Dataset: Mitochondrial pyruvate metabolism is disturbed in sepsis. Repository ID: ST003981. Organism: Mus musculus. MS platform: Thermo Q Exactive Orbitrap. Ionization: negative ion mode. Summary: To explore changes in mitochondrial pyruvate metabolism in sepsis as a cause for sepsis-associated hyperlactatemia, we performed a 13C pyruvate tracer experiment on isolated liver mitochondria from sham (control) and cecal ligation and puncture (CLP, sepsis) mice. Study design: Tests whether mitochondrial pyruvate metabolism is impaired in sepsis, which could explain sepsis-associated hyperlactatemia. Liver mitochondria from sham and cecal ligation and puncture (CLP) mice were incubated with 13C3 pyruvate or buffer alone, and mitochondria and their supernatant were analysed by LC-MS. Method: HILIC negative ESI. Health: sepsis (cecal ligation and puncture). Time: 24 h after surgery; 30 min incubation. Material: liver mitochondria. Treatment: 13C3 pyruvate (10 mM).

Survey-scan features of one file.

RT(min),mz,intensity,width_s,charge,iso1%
29.82,139.076,1.8e6,14,-,-
29.82,817.499,7.1e5,82,-,-
29.83,621.304,1.3e6,13,1,32
29.83,320.198,7.3e5,14,-,-
29.84,453.332,1.7e6,15,-,-
29.84,414.284,8.7e5,22,-,-
29.87,99.009,7.5e5,11,-,-
29.87,227.212,6.6e5,16,-,-
29.88,330.226,1.1e6,14,-,-
29.88,407.290,6.8e5,16,-,-
29.88,297.225,5.3e5,13,-,-
29.90,461.150,4.7e6,70,-,-
29.90,480.308,9.8e5,116,-,-
29.90,301.058,5.2e5,43,-,-
29.91,433.306,1.8e6,14,1,26
29.92,485.358,1.1e6,14,-,-
29.93,401.129,2.4e6,71,-,-
29.93,297.253,5.9e5,17,-,-
29.94,296.221,2.6e6,14,-,-
29.94,397.305,1.6e6,16,-,-
29.94,462.150,7.6e5,58,-,-
29.95,337.203,1.1e7,11,1,17
29.96,467.348,1.4e6,18,1,32
29.96,533.287,8.7e5,12,1,23
29.97,572.292,1.4e6,11,1,21
29.99,345.245,3.5e6,3,-,-
29.99,407.326,8.5e5,34,-,-
29.99,550.458,6.9e5,12,1,40
29.99,362.235,5.3e5,12,-,-
30.00,571.288,4.6e6,12,-,-
30.01,483.343,1.1e6,32,-,-
30.01,557.288,9.0e5,20,1,32
30.02,99.008,7.6e5,2,-,-
30.03,463.147,5.8e5,68,-,-
30.06,380.278,5.6e6,13,1,23
30.06,299.257,2.0e6,19,-,-
30.06,496.267,1.5e6,12,-,-
30.06,531.317,5.6e5,11,-,-
30.07,434.235,3.8e6,10,1,25
30.07,376.268,1.8e6,15,-,-
30.07,342.262,1.2e6,14,-,-
30.07,386.235,9.4e5,11,1,28
30.07,439.103,4.9e5,47,-,-
30.08,284.221,1.0e7,26,1,19
30.08,483.272,2.7e6,11,1,26
30.08,505.300,1.2e6,11,1,30
30.09,368.278,9.9e5,26,-,-
30.10,437.106,1.1e6,46,-,-
30.11,509.288,1.5e7,11,1,26
30.11,345.241,1.3e7,11,1,25
30.11,339.197,1.1e7,13,-,-
30.11,341.193,5.0e5,13,-,-
30.12,381.229,8.3e6,11,1,19
30.12,299.232,3.2e6,13,1,18
30.12,377.271,1.1e6,99,1,21
30.12,99.009,8.1e5,7,-,-
30.13,567.287,5.5e5,11,-,-
30.14,321.241,4.4e6,12,1,21
30.14,369.274,2.6e6,15,1,21
30.14,340.201,2.2e6,12,1,10
30.14,429.295,1.2e6,14,1,22
30.14,424.341,1.0e6,21,-,-
30.14,457.279,5.3e5,11,-,-
30.15,653.300,5.5e5,9,1,44
30.16,351.251,1.5e6,14,1,23
30.17,386.289,1.2e6,16,-,-
30.17,99.008,6.3e5,2,-,-
30.17,378.257,6.8e5,11,-,-
30.17,405.310,5.5e5,13,-,-
30.18,597.304,2.6e6,12,1,30
30.18,405.285,1.1e6,12,1,23
30.19,354.262,1.4e7,13,1,21
30.19,393.292,5.2e5,14,-,-
30.20,376.260,2.0e6,13,-,-
30.21,142.123,3.6e6,17,1,9
30.21,197.154,1.6e6,13,-,-
30.22,425.256,4.7e6,10,1,21
30.22,275.200,1.6e6,13,-,-
30.23,393.310,1.6e6,14,1,26
30.25,559.304,7.6e5,12,1,42
30.25,370.342,5.9e5,18,-,-
30.27,418.306,5.5e5,12,-,-
30.27,431.367,5.4e5,16,-,-
30.28,431.311,1.0e6,20,-,-
30.28,478.328,5.8e5,13,-,-
30.29,469.283,2.6e6,10,1,23
30.31,299.200,6.2e5,12,-,-
30.32,114.092,1.7e6,21,-,-
30.32,196.170,1.7e6,39,-,-
30.32,304.226,7.9e5,18,-,-
30.32,629.517,5.2e5,12,1,40
30.32,487.353,5.0e5,21,-,-
30.32,426.368,5.0e5,42,-,-
30.32,333.218,4.9e5,12,-,-
30.33,513.309,1.2e6,12,1,28
30.35,252.204,4.5e6,12,-,-
30.35,361.185,6.3e5,12,-,-
30.36,430.363,1.9e6,18,-,-
30.37,381.274,5.2e5,28,-,-
30.37,497.414,4.9e5,18,-,-
30.38,321.208,1.1e6,10,1,20
30.39,557.336,5.5e5,10,-,-
30.40,428.348,4.0e6,14,1,25
30.40,368.326,2.2e6,20,1,21
30.40,346.247,1.7e6,13,1,25
30.40,496.411,1.6e6,17,-,-
30.40,416.300,1.5e6,24,-,-
30.40,401.300,1.3e6,61,1,25
30.40,406.269,1.3e6,12,1,31
30.40,397.305,1.2e6,26,-,-
30.40,239.201,1.9e6,30,1,16
30.41,272.222,7.8e5,13,-,-
30.41,404.303,5.5e5,20,-,-
30.42,391.272,1.9e6,40,-,-
30.42,393.268,6.1e5,40,-,-
30.43,415.316,1.3e7,28,1,24
30.43,286.237,5.4e5,16,-,-
30.44,227.212,5.9e6,15,1,14
30.44,392.290,5.4e6,272,1,9
30.44,427.316,5.2e6,16,1,25
30.44,403.271,1.3e6,14,-,-
30.44,413.337,1.2e6,18,1,31
30.44,139.076,9.3e5,19,-,-
30.47,99.009,8.1e5,41,-,-
30.47,443.300,7.4e5,12,-,-
30.48,158.118,9.4e6,39,1,10
30.48,422.326,3.1e6,28,-,-
30.48,248.201,9.0e5,13,-,-
30.48,284.241,7.1e5,16,-,-
30.49,240.232,8.9e5,12,-,-
30.51,253.364,8.2e6,3,-,-
30.53,413.373,5.2e6,15,1,26
30.53,643.317,1.2e6,13,-,-
30.54,255.373,7.1e6,13,1,5
30.54,347.256,1.1e6,12,-,-
30.54,417.322,5.5e5,19,-,-
30.55,253.364,1.1e7,6,1,2
30.55,283.237,4.4e6,15,-,-
30.56,252.357,1.6e6,12,-,-
30.56,501.353,8.3e5,18,1,31
30.56,393.292,4.9e5,10,-,-
30.58,526.458,1.5e6,20,-,-
30.58,586.645,5.1e5,11,1,46
30.59,353.278,1.4e6,16,1,22
30.59,423.329,7.9e5,28,-,-
30.59,486.390,6.4e5,50,1,33
30.59,445.318,5.2e5,13,-,-
30.60,619.318,1.2e6,13,-,-
30.61,415.352,5.6e5,31,-,-
30.61,527.461,5.0e5,18,-,-
30.62,340.283,5.1e5,14,-,-
30.63,325.215,1.2e7,11,1,24
30.63,408.358,7.1e5,14,-,-
30.64,172.098,3.0e6,16,-,-
30.65,424.341,1.8e6,17,1,30
30.65,468.379,1.0e6,29,1,34
30.67,241.216,5.2e6,14,1,15
30.67,417.331,2.7e6,25,1,25
30.67,369.274,1.4e6,15,1,23
30.67,338.268,7.7e5,14,-,-
30.68,323.257,1.3e6,13,-,-
30.68,125.097,5.0e5,17,-,-
30.73,390.266,8.2e5,11,-,-
30.73,403.316,7.9e5,56,-,-
30.74,483.379,2.4e6,18,1,30
30.74,353.267,9.5e5,13,1,21
30.75,499.338,5.7e5,16,-,-
30.76,427.389,1.4e7,14,1,27
30.76,355.294,6.1e6,29,1,21
30.76,254.248,2.1e6,15,1,21
30.76,530.369,8.0e5,13,1,37
30.76,423.357,6.4e5,21,-,-
30.76,414.266,6.2e5,10,-,-
30.77,588.466,1.6e6,68,1,40
30.78,318.242,3.9e6,13,1,24
30.78,324.252,5.6e5,15,-,-
30.79,299.268,1.3e6,26,-,-
30.80,444.343,1.4e6,16,1,19
30.80,385.169,5.1e5,80,-,-
30.82,278.219,1.4e7,8,1,9
30.83,265.216,1.3e6,13,1,22
30.83,409.342,8.5e5,32,-,-
30.83,384.321,6.9e5,18,-,-
30.84,473.281,5.9e6,11,1,31
30.84,286.237,5.1e5,15,-,-
30.85,382.294,3.0e6,13,1,24
30.85,359.289,1.0e6,25,1,26
30.85,407.326,8.0e5,22,1,34
30.85,393.292,5.0e5,17,-,-
30.85,687.519,4.9e5,74,-,-
30.85,471.379,6.2e5,25,-,-
30.86,525.302,1.5e6,13,-,-
30.86,609.491,7.4e5,14,1,37
30.87,225.196,4.9e5,15,-,-
30.88,299.200,1.5e6,13,-,-
30.89,524.298,5.3e6,14,-,-
30.89,213.074,5.3e5,24,-,-
30.90,255.223,8.1e5,3,-,-
30.91,253.209,6.7e5,3,-,-
30.95,627.498,1.5e6,71,-,-
30.95,335.218,6.3e5,11,-,-
30.96,401.336,1.5e6,18,1,26
30.96,843.514,1.3e6,66,-,-
30.96,595.318,8.6e5,13,-,-
30.96,448.316,7.1e5,11,-,-
30.98,585.491,1.9e6,9,1,38
30.98,99.008,7.0e5,2,-,-
30.99,507.441,1.0e6,10,-,-
31.01,253.211,1.1e6,10,1,23
31.01,388.294,5.2e5,12,-,-
31.02,299.257,4.9e6,14,1,19
31.02,253.209,1.2e6,13,-,-
31.02,397.305,1.1e6,16,1,28
31.02,599.507,6.7e5,9,-,-
31.02,314.268,6.7e5,9,-,-
31.03,312.252,5.0e5,25,-,-
31.04,116.928,8.5e6,89,-,-
31.05,323.151,9.0e5,87,-,-
31.05,455.347,7.0e5,16,-,-
31.05,628.502,5.9e5,74,-,-
31.06,383.172,4.6e6,126,1,11
31.06,99.009,7.8e5,8,-,-
31.06,443.347,7.3e5,64,-,-
31.07,419.318,5.1e5,214,-,-
31.08,212.069,5.3e5,13,-,-
31.08,384.176,5.0e5,46,-,-
31.09,327.219,2.1e6,5,1,29
31.09,581.457,1.1e6,7,1,48
31.09,621.333,8.7e5,13,-,-
31.09,327.215,8.0e5,10,-,-
31.09,376.320,6.5e5,15,-,-
31.09,632.491,5.9e5,29,-,-
31.10,524.277,8.0e6,22,1,32
31.10,810.525,2.0e6,94,-,-
31.10,528.474,7.5e5,44,-,-
31.11,500.277,7.8e6,21,1,29
31.11,659.506,7.4e6,14,-,-
31.11,673.521,2.0e6,16,-,-
31.11,437.235,6.9e5,11,-,-
31.11,774.594,6.1e5,15,-,-
31.11,213.074,5.6e5,13,-,-
31.12,283.241,2.1e6,13,1,25
31.12,72.833,8.7e5,9,-,-
31.12,427.157,7.0e5,12,-,-
31.12,81.810,6.8e5,11,-,-
31.12,677.453,6.1e5,11,1,52
31.13,363.207,1.2e7,13,1,22
31.14,661.514,8.8e5,13,-,-
31.15,327.220,2.6e6,13,-,-
31.15,603.353,1.7e6,11,1,38
31.16,327.241,2.5e6,11,1,11
31.16,366.207,1.0e6,14,-,-
31.16,255.251,5.1e5,11,-,-
31.16,851.567,5.0e5,16,1,61
31.17,554.384,6.6e5,11,-,-
31.18,325.272,1.3e6,15,1,24
31.18,409.234,1.0e6,11,-,-
31.18,755.628,8.1e5,9,1,57
31.18,327.246,7.3e5,10,-,-
31.18,327.249,6.9e5,8,-,-
31.18,328.224,6.0e5,12,-,-
31.19,476.277,5.2e6,25,1,25
31.19,660.509,3.4e6,14,-,-
31.19,254.248,2.9e6,13,-,-
31.19,439.316,1.2e6,13,1,22
31.19,811.529,9.2e5,89,-,-
31.20,241.216,1.1e7,12,1,16
31.20,674.525,9.6e5,14,-,-
31.20,145.014,6.2e5,109,-,-
31.22,556.385,1.3e6,13,1,35
31.23,267.243,1.3e6,11,-,-
31.24,773.591,9.5e5,17,-,-
31.24,330.241,5.8e5,5,-,-
31.25,454.352,5.9e5,18,-,-
31.25,306.240,5.1e5,7,-,-
31.26,304.223,6.1e5,9,-,-
31.26,303.212,6.0e5,14,-,-
31.27,868.517,1.3e6,37,-,-
31.27,731.628,6.7e5,6,1,48
31.27,70.166,5.1e5,7,-,-
31.27,653.453,5.0e5,10,-,-
31.27,214.081,5.0e5,49,-,-
31.28,530.384,5.6e5,7,-,-
31.28,147.029,5.2e5,10,-,-
31.29,385.233,1.1e6,10,-,-
31.29,75.810,9.5e5,13,-,-
31.29,399.219,6.5e5,13,-,-
31.29,682.576,5.9e5,12,1,69
31.29,808.510,5.3e5,38,-,-
31.30,413.234,1.1e6,13,1,25
31.31,425.336,2.4e6,13,-,-
31.31,170.118,2.1e6,23,-,-
31.31,213.074,5.4e5,6,-,-
31.33,303.243,1.4e6,12,1,20
31.33,888.564,9.3e5,30,-,-
31.33,886.548,7.1e5,31,-,-
31.34,279.223,6.0e6,5,1,13
31.34,388.324,1.0e6,18,-,-
31.34,411.321,7.4e5,19,-,-
31.34,745.500,7.1e5,41,-,-
31.34,341.278,6.6e5,12,-,-
31.34,259.242,5.0e5,13,-,-
31.35,279.250,7.8e5,3,-,-
31.35,152.035,5.5e5,42,-,-
31.36,493.363,2.1e6,13,-,-
31.36,339.299,2.0e6,13,1,26
31.36,887.561,1.6e6,46,-,-
31.36,749.591,1.4e6,14,1,47
31.36,98.939,1.1e6,107,-,-
31.36,259.233,7.8e5,3,-,-
31.36,133.923,5.8e5,101,-,-
31.37,305.238,1.2e7,13,1,7
31.37,339.207,1.0e7,13,1,23
31.37,116.921,6.2e6,132,-,-
31.37,367.242,5.1e6,37,-,-
31.37,113.926,2.9e6,175,-,-
31.37,867.513,2.1e6,40,-,-
31.37,280.226,1.3e6,5,-,-
31.37,379.156,1.1e6,6,-,-
31.37,461.247,1.1e6,10,2,42
31.37,556.432,9.1e5,15,1,40
31.37,403.156,8.6e5,12,-,-
31.37,394.261,7.0e5,87,-,-
31.37,426.339,6.3e5,10,-,-
31.38,635.506,8.8e6,14,1,44
31.38,387.320,3.5e6,19,-,-
31.38,923.499,2.3e6,10,1,63
31.38,885.545,9.7e5,43,-,-
31.38,72.717,8.0e5,11,-,-
31.38,827.567,7.3e5,11,1,55
31.38,605.454,7.1e5,10,1,38
31.38,629.454,6.8e5,10,-,-
31.38,325.182,5.8e5,13,-,-
31.39,649.522,3.0e6,14,1,48
31.39,325.236,1.5e6,13,-,-
31.39,844.517,7.5e5,63,-,-
31.39,677.582,5.6e5,15,-,-
31.40,389.234,1.9e6,13,1,27
31.40,341.267,1.5e6,11,1,28
31.40,213.074,7.1e5,3,-,-
31.40,494.366,6.0e5,13,-,-
31.41,116.928,1.1e7,22,-,-
31.41,131.944,3.6e6,183,-,-
31.41,311.167,6.9e5,23,-,-
31.41,331.225,5.2e5,12,-,-
31.42,467.348,9.1e5,57,-,-
31.42,628.362,6.2e5,14,-,-
31.42,559.407,4.9e5,17,-,-
31.43,532.387,1.1e6,18,1,35
31.43,279.353,6.4e5,13,-,-
31.43,147.030,5.6e5,7,-,-
31.44,116.928,1.1e7,25,-,-
31.44,116.921,7.0e6,25,-,-
31.44,315.207,4.4e6,12,1,19
31.44,101.934,2.3e6,176,-,-
31.44,128.949,1.7e6,151,-,-
31.44,117.919,1.7e6,180,-,-
31.44,280.227,1.3e6,9,-,-
31.44,102.932,6.8e5,83,-,-
31.44,279.279,6.6e5,10,-,-
31.44,282.238,6.6e5,10,-,-
31.44,581.454,6.3e5,13,-,-
31.44,295.226,5.1e5,13,-,-
31.45,132.923,4.8e6,176,-,-
31.45,99.009,8.1e5,25,-,-
31.45,562.356,5.4e5,7,-,-
31.46,725.592,1.2e6,14,-,-
31.46,625.522,2.3e6,15,1,42
31.46,339.251,7.9e5,11,-,-
31.46,469.436,7.6e5,10,-,-
31.47,279.225,8.2e6,9,1,18
31.47,361.233,1.7e6,17,-,-
31.47,462.332,7.7e5,14,-,-
31.47,117.925,5.9e5,92,-,-
31.47,803.568,5.3e5,14,1,59
31.48,611.506,6.0e6,15,1,42
31.48,726.595,5.8e5,16,-,-
31.48,402.310,5.7e5,12,-,-
31.49,280.243,1.0e6,11,-,-
31.49,822.523,9.1e5,34,-,-
31.50,375.218,9.6e5,15,-,-
31.50,369.273,7.8e5,15,-,-
31.50,280.244,6.8e5,3,-,-
31.50,212.069,5.6e5,10,-,-
31.51,147.030,5.6e5,56,-,-
31.53,99.926,5.8e6,200,-,-
31.53,405.266,5.3e6,11,1,21
31.53,433.319,1.0e6,26,-,-
31.55,337.284,1.6e6,26,1,24
31.56,326.268,2.6e6,18,-,-
31.56,386.289,1.6e6,17,1,30
31.56,578.490,5.4e5,22,-,-
31.57,658.576,1.6e6,20,1,50
31.59,414.312,1.9e6,18,-,-
31.59,91.060,8.1e5,32,-,-
31.59,470.367,6.5e5,13,-,-
31.60,457.363,2.5e6,53,-,-
31.60,416.309,6.5e5,14,-,-
31.62,267.232,7.7e6,14,1,17
31.62,327.271,5.3e5,19,-,-
